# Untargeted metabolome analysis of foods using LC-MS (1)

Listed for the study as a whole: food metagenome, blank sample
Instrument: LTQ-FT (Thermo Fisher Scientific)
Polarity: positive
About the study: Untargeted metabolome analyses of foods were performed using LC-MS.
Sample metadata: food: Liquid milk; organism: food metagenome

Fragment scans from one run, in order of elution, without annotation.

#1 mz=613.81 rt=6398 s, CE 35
372.211 [12]
447.302 [7]
523.605 [75]
540.467 [8]
547.260 [9]
567.776 [67]
569.373 [26]
570.322 [26]
576.721 [100]
590.190 [16]
591.288 [21]

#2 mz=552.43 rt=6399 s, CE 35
444.404 [19]
497.000 [100]
506.518 [27]
508.762 [37]
516.301 [66]
541.255 [54]
545.165 [66]
550.213 [100]

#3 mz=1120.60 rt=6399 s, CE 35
334.966 [100]

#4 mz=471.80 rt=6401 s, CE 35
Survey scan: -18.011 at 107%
328.723 [14]
342.737 [26]
382.963 [7]
426.795 [78]
428.891 [21]
435.137 [39]
446.030 [49]
450.290 [9]
451.252 [23]
453.247 [80]
454.049 [100]
456.462 [36]

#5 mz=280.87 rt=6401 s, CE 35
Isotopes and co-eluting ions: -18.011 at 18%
200.831 [9]
239.920 [28]
253.241 [16]
262.984 [60]
265.187 [100]

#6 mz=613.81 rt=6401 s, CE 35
523.231 [51]
524.007 [35]
532.430 [100]
541.952 [19]
576.616 [92]
590.253 [85]

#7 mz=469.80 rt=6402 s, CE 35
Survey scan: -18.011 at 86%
407.615 [51]
456.959 [74]
460.666 [100]

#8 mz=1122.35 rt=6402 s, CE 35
586.761 [100]
1067.913 [21]

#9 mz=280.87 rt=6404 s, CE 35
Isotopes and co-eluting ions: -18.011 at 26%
234.981 [8]
237.024 [19]
256.730 [5]
260.195 [5]
262.872 [100]
265.154 [79]

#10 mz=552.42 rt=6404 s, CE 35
462.855 [39]
477.795 [100]
485.141 [31]
490.802 [54]
511.810 [51]
514.906 [24]
516.355 [61]

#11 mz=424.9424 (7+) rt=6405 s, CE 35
1878.706 [8]
1902.217 [6]
1912.608 [14]
1924.299 [25]
1928.974 [5]
1945.722 [9]
1946.626 [5]
1951.618 [4]
1954.813 [5]
1955.760 [7]
1964.520 [100]
1975.342 [8]
1980.566 [15]
1982.311 [22]
1986.233 [11]
1987.417 [4]
1989.373 [24]
1991.542 [12]
1995.682 [14]
1997.745 [20]

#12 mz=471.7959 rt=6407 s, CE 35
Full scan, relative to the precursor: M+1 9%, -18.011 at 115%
281.370 [37]
384.332 [100]
430.461 [92]
453.764 [53]

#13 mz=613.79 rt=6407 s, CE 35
332.399 [14]
523.684 [91]
539.817 [11]
542.456 [23]
567.687 [37]
569.358 [10]
577.127 [100]
589.337 [44]
600.254 [27]

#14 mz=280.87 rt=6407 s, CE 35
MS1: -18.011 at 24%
234.137 [37]
235.293 [8]
243.073 [5]
262.876 [100]
264.949 [50]
276.347 [7]

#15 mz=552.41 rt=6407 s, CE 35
365.992 [34]
406.713 [11]
407.780 [20]
461.682 [7]
477.697 [18]
479.380 [25]
501.119 [34]
515.139 [100]
515.878 [25]
520.127 [12]
533.989 [19]
545.750 [74]
547.730 [12]

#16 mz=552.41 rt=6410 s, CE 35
370.064 [4]
419.683 [12]
445.943 [5]
461.699 [18]
463.015 [8]
471.759 [10]
477.835 [53]
478.773 [10]
490.732 [41]
505.275 [21]
507.771 [23]
508.966 [22]
514.960 [77]
515.926 [37]
523.794 [16]
524.793 [7]
530.596 [16]
537.125 [21]
538.581 [100]
539.574 [31]
540.883 [47]

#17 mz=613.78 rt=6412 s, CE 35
222.795 [34]
436.310 [11]
523.660 [75]
567.846 [17]
568.703 [11]
576.400 [100]
588.216 [55]
589.682 [32]
601.305 [37]

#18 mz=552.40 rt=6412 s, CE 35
484.022 [12]
495.216 [7]
514.785 [25]
523.694 [35]
529.525 [30]
536.896 [46]
538.435 [100]

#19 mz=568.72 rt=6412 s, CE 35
478.727 [5]
494.799 [100]
512.439 [12]
524.886 [5]
531.424 [35]
541.488 [19]
545.285 [17]

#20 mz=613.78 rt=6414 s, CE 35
472.925 [17]
500.277 [14]
523.731 [85]
526.010 [67]
539.917 [40]
541.897 [53]
574.035 [70]
577.336 [100]
588.793 [87]
591.119 [51]
592.841 [24]
594.319 [23]

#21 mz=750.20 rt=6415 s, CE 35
490.265 [27]
675.865 [58]
676.725 [78]
704.763 [57]
720.717 [100]

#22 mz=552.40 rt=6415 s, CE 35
462.749 [51]
516.373 [100]
522.846 [40]

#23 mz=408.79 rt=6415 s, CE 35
318.899 [100]
336.169 [6]

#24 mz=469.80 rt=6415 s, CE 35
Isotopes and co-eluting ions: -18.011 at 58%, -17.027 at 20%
373.014 [32]
432.967 [6]
441.422 [51]
446.340 [21]
451.968 [8]
455.364 [100]
460.162 [6]

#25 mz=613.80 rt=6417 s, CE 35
524.146 [100]
586.910 [38]

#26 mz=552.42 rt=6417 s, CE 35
434.940 [90]
461.712 [40]
477.781 [100]
479.981 [40]
494.274 [53]
507.595 [89]

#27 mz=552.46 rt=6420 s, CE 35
246.990 [37]
367.838 [40]
408.794 [40]
477.794 [51]
493.895 [15]
515.733 [36]
516.440 [100]
526.419 [37]
547.535 [46]
